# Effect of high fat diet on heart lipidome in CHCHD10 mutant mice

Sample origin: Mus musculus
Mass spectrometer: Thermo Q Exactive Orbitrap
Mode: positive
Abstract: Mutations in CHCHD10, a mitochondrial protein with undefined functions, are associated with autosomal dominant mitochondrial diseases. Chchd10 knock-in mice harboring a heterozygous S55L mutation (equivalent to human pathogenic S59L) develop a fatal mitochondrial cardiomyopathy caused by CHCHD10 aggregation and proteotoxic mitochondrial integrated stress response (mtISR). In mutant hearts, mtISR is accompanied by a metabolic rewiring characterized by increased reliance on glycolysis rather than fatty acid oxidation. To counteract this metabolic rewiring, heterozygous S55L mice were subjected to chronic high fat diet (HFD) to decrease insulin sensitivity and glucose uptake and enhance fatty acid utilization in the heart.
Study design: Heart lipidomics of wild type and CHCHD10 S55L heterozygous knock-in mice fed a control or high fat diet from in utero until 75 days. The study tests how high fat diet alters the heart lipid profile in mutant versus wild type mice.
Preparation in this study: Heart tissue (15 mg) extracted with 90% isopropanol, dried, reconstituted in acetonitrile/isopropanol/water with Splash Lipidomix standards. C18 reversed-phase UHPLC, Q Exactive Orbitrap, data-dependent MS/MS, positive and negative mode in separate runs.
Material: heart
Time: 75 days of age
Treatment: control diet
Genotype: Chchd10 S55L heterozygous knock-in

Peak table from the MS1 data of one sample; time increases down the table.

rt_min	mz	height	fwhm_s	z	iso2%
8.80	850.7850	5.2e5	7	1	18
8.80	848.7700	5.1e5	7	1	-
8.80	808.5825	5.0e5	5	1	-
8.80	874.7856	5.0e5	6	1	-
8.80	810.6001	4.8e5	5	1	30
8.80	902.8168	3.5e5	9	1	-
8.80	337.1672	3.4e5	10	1	39
8.80	822.5636	2.9e5	9	1	15
8.80	523.3608	2.9e5	9	-	-
8.84	539.3495	8.6e5	10	1	-
8.84	517.3674	7.2e5	9	1	-
8.84	387.3039	5.2e5	9	1	-
8.84	574.3844	3.7e5	10	1	-
8.84	968.2282	3.1e5	7	1	-
8.86	552.4027	2.3e6	11	1	6
8.86	476.3949	8.3e5	9	1	5
8.86	459.3680	2.8e5	10	1	-
8.97	413.3201	5.7e5	10	1	4
8.99	565.3651	1.5e6	10	1	5
8.99	543.3833	9.9e5	10	1	5
8.99	581.3391	3.2e5	10	1	12
8.99	782.5695	2.7e5	5	1	-
9.11	334.3103	4.7e5	10	1	-
9.11	432.3685	2.9e5	10	1	-
9.11	309.2787	2.6e5	11	1	-
9.18	574.3842	1.4e6	10	1	6
9.18	578.4179	7.4e5	10	1	6
9.22	925.5201	1.2e6	11	1	16
9.22	947.5020	6.9e5	11	1	17
9.22	337.2735	3.6e5	11	1	-
9.22	969.4839	3.2e5	10	1	22
9.40	393.2977	3.9e5	73	1	-
9.42	698.5418	3.1e5	10	1	11
9.46	490.4258	2.8e5	19	1	-
9.53	925.5205	6.8e5	11	1	15
9.53	569.4356	4.5e5	9	1	8
9.53	947.5024	4.3e5	11	1	17
9.55	328.3210	1.9e6	10	1	3
9.57	368.4252	1.3e6	15	1	4
9.61	342.3730	1.0e6	15	1	3
9.61	510.3558	8.9e5	10	1	5
9.63	654.5153	3.7e5	10	1	10
9.82	925.5208	6.6e5	11	1	18
9.82	947.5028	4.8e5	11	1	15
9.86	610.4893	3.2e5	10	1	8
10.16	310.3103	1.3e6	10	1	2
10.18	566.4182	3.8e5	10	1	9
10.22	538.4233	3.3e5	10	1	5
10.30	510.4517	7.2e5	12	1	6
10.32	786.6003	4.4e5	16	1	-
10.32	876.8006	3.0e5	26	1	-
10.34	702.2133	3.9e5	12	1	48
10.36	484.4358	7.8e5	11	1	6
10.36	822.5630	5.9e5	22	1	22
10.38	774.5639	1.4e6	11	1	13
10.38	800.5794	1.1e6	14	1	14
10.38	796.5461	4.6e5	11	1	-
10.44	818.5895	3.3e5	14	1	19
10.49	494.3604	3.0e5	12	1	6
10.51	949.5174	3.6e5	16	1	-
10.53	927.5354	6.0e5	15	1	16
10.55	336.3258	2.3e6	11	1	3
10.55	319.2994	4.1e5	11	1	-
10.61	798.5637	3.2e5	12	1	-
10.67	354.4091	3.0e6	16	1	3
10.67	413.2659	4.5e5	22	1	4
10.69	391.2840	9.6e5	73	-	-
10.73	340.3935	2.5e6	14	1	3
10.73	774.5638	4.0e5	11	1	-
10.88	326.3779	4.7e5	12	1	-
10.88	567.3802	4.1e5	11	1	6
10.90	593.3957	7.5e5	10	1	7
10.90	571.4138	4.8e5	10	1	6
10.98	393.2974	5.6e5	49	1	3
11.17	606.4495	3.9e5	11	1	8
11.25	580.4337	1.0e6	11	1	6
11.30	473.3179	1.2e6	11	1	6
11.30	574.4383	3.3e5	11	1	9
11.42	411.3441	4.2e5	11	1	-
11.48	836.5429	6.0e5	12	1	16
11.48	841.4983	3.8e5	11	1	14
11.50	925.5193	1.9e6	12	1	15
11.50	947.5010	9.9e5	12	1	17
11.50	942.5460	4.6e5	10	1	19
11.50	969.4831	4.2e5	12	1	17
11.50	599.5031	3.1e5	12	1	10
11.84	767.4827	3.0e5	11	1	12
11.84	762.5283	2.8e5	11	1	-
11.96	370.4040	2.4e6	20	1	4
11.96	812.5431	3.0e5	10	1	14
11.96	886.5581	2.7e5	10	1	22
11.98	856.5111	1.9e6	11	1	15
11.98	878.4930	5.8e5	11	1	16
11.98	900.4751	2.7e5	11	1	18
12.04	606.4756	4.7e5	11	1	8
12.04	951.5341	3.3e5	14	1	14
12.06	787.6031	2.8e5	6	-	-
12.17	852.5529	3.4e5	20	1	19
12.17	776.2315	3.2e5	16	1	55
12.25	702.5061	4.3e5	13	1	13
